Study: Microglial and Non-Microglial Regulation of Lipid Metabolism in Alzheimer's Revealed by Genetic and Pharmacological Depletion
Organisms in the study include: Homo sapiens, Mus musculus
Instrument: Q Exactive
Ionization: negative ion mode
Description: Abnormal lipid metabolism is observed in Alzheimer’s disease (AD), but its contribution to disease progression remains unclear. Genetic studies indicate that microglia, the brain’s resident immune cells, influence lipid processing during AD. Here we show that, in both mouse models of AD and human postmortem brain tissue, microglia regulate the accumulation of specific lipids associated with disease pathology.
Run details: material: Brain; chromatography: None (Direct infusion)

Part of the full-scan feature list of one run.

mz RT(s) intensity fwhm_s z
804.933 225 2.0e5 3 -
592.946 225 1.9e5 3 -
588.952 225 1.9e5 2 -
736.390 225 1.9e5 6 1
509.953 225 1.8e5 3 -
604.947 225 1.8e5 2 -
792.933 225 1.7e5 3 -
770.932 225 1.7e5 2 -
798.555 225 1.7e5 7 1
846.554 225 1.6e5 6 1
775.931 225 1.6e5 4 -
725.449 225 1.6e5 3 -
688.946 225 1.6e5 3 -
524.275 225 1.6e5 5 1
825.928 225 1.6e5 4 1
904.926 225 1.5e5 4 -
868.946 225 1.5e5 2 -
631.504 225 1.4e5 6 1
675.938 225 1.4e5 4 1
725.934 225 1.4e5 6 1
709.940 225 1.4e5 2 -
842.929 225 1.4e5 3 -
892.925 225 1.4e5 4 -
879.602 225 1.3e5 6 -
952.929 225 1.3e5 2 -
504.954 225 1.3e5 4 -
942.922 225 1.3e5 3 -
745.434 225 1.3e5 6 -
542.949 225 1.3e5 4 -
936.915 225 1.3e5 3 -
788.939 225 1.3e5 4 -
763.548 225 1.2e5 5 -
526.954 225 1.2e5 4 -
544.314 225 1.2e5 5 -
787.526 225 1.2e5 4 -
992.919 225 1.1e5 3 -
958.916 225 1.1e5 6 -
852.934 225 1.1e5 3 -
752.496 225 1.1e5 7 -
686.950 225 1.1e5 5 -
875.924 225 1.1e5 3 1
855.501 225 1.1e5 12 1
925.921 225 1.1e5 3 -
819.528 225 1.1e5 6 -
576.951 225 1.1e5 4 -
626.948 225 1.0e5 5 -
509.373 225 1.0e5 3 -
500.960 232 1.2e5 3 -
986.833 238 8.6e5 4 -
920.922 238 5.4e5 4 -
986.912 238 4.0e5 4 -
954.923 238 3.8e5 2 -
820.929 238 3.2e5 4 -
854.930 238 3.2e5 4 -
754.937 238 3.1e5 4 -
654.944 238 2.7e5 4 -
554.951 238 2.4e5 2 -
952.831 238 2.3e5 4 -
886.840 238 2.2e5 2 -
720.936 238 2.1e5 2 -
934.937 238 1.9e5 2 -
920.842 238 1.7e5 4 -
500.960 238 1.6e5 2 -
970.917 238 1.5e5 3 -
704.941 238 1.2e5 4 -
804.934 238 1.1e5 2 -
588.953 238 1.1e5 4 -
526.954 239 1.1e5 4 -
